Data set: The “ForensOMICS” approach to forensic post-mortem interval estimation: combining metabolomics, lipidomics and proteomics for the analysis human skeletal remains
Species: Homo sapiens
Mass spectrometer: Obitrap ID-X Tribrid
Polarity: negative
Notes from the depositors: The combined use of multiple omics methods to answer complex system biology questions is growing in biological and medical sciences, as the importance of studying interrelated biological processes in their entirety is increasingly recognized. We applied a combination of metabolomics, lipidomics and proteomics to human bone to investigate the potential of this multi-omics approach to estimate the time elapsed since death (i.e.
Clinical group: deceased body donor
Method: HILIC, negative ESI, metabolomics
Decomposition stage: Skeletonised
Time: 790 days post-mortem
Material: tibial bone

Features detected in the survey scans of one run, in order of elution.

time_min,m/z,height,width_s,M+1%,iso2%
10.18,792.607,6.5e4,15,-,-
10.18,878.553,5.9e4,69,-,-
10.18,746.595,5.7e4,5,77,-
10.18,738.576,5.5e4,5,-,-
10.18,810.640,5.2e4,4,55,-
10.18,778.616,4.8e4,4,-,-
10.18,921.596,4.5e4,16,-,-
10.18,634.611,4.5e4,6,-,-
10.18,693.594,3.6e4,4,-,-
10.19,887.719,8.6e4,5,-,-
10.19,635.613,3.0e4,4,-,-
10.19,694.599,2.9e4,4,-,-
10.19,846.682,2.7e4,3,-,-
10.19,463.894,2.5e4,44,-,-
10.19,963.633,2.4e4,5,-,-
10.19,817.596,2.3e4,4,-,-
10.20,512.877,2.3e4,36,-,-
10.21,531.881,2.7e4,14,-,-
10.21,666.840,2.5e4,8,-,-
10.22,888.723,4.8e4,5,-,-
10.22,946.613,3.2e4,13,-,-
10.22,545.313,2.5e4,32,-,-
10.22,584.806,2.3e4,5,-,-
10.22,608.319,2.3e4,15,-,-
10.22,678.361,2.2e4,13,-,-
10.22,359.261,2.1e4,13,-,-
10.23,492.897,7.3e4,153,-,-
10.23,767.575,3.3e4,18,-,-
10.24,776.653,2.2e4,4,-,-
10.25,944.621,5.9e4,27,-,-
10.25,786.680,3.2e4,4,35,-
10.25,764.775,2.5e4,7,-,-
10.25,981.674,2.4e4,38,-,-
10.26,698.794,2.9e4,27,-,-
10.27,979.758,3.7e4,28,67,-
10.27,709.361,3.1e4,11,-,-
10.27,624.792,2.4e4,15,-,-
10.28,992.635,2.8e4,20,50,-
10.28,692.778,2.5e4,26,-,-
10.28,558.803,2.3e4,6,-,-
